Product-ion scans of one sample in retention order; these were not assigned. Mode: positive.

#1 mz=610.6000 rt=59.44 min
large (> 50 %): 355.039. medium (15–50 %): 268.920 284.975 356.078. small (≤ 15 %): 269.968 270.909 285.903.

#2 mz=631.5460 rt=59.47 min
large (> 50 %): 611.404. medium (15–50 %): 245.055 477.305 554.430 609.524 628.024. small (≤ 15 %): 257.054 414.400 491.458 505.930 585.368 586.149 628.400 629.560.

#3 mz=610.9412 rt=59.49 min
large (> 50 %): 355.051. medium (15–50 %): 268.956 356.042. small (≤ 15 %): 270.935 284.976 285.992 371.043.

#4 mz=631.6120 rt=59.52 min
large (> 50 %): 611.921. medium (15–50 %): 214.960 227.085 285.148 305.148 475.243 492.398 493.086 505.246 563.117 573.430 611.461 614.087 614.930 627.493 627.930 628.162. small (≤ 15 %): 365.054.

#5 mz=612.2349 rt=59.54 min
large (> 50 %): 357.038. medium (15–50 %): 270.956 355.020 356.039. small (≤ 15 %): 268.952 269.933 284.964 286.056 286.958 287.267 358.065.

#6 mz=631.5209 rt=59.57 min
large (> 50 %): 611.458 611.899. medium (15–50 %): 494.211 505.430 516.213 575.867 627.945. small (≤ 15 %): 230.054 447.305 506.304 613.243 628.521.

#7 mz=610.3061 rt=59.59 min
large (> 50 %): 355.031. medium (15–50 %): 268.923 284.975. small (≤ 15 %): 269.974 285.950 356.044.

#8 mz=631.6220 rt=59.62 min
large (> 50 %): 297.117 611.368. medium (15–50 %): 316.303 530.308 545.429. small (≤ 15 %): 420.146.

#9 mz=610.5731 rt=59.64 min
large (> 50 %): 355.032. medium (15–50 %): 268.952. small (≤ 15 %): 239.013 266.918 270.921 284.984 356.034 371.067.

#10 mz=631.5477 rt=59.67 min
large (> 50 %): 505.313 586.461 611.402. medium (15–50 %): 419.117. small (≤ 15 %): 379.023 440.084 495.116 540.087 611.888 621.460.

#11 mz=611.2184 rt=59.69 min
large (> 50 %): 355.055 356.047. medium (15–50 %): 268.930 357.032. small (≤ 15 %): 239.025 266.901 269.964 270.903 272.889 284.940 285.943 286.890 373.990.

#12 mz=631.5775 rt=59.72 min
large (> 50 %): 241.142 324.180 502.368 611.368 629.475. medium (15–50 %): 318.053 379.055 403.117 417.241 489.180 505.305 506.274 517.054. small (≤ 15 %): 428.833 562.115 584.487 605.117 627.492.

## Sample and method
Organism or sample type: Salinispora
Acquired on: amaZon X
Study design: Crude extracts of Salinispora isolates recovered from Brazil were profiled by LC-MS/MS to explore their secondary metabolites. The runs are one extract per isolate, with no treatment comparison.
Preparation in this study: Crude extracts of Salinispora cultures analysed by LC-MS/MS in positive mode on an amaZon X ion-trap instrument.
Method: positive mode, amaZon X ion trap
Material: crude extract of culture
Data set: Salinispora species from Brazil
Tags: Salinispora, saliniketal
MassIVE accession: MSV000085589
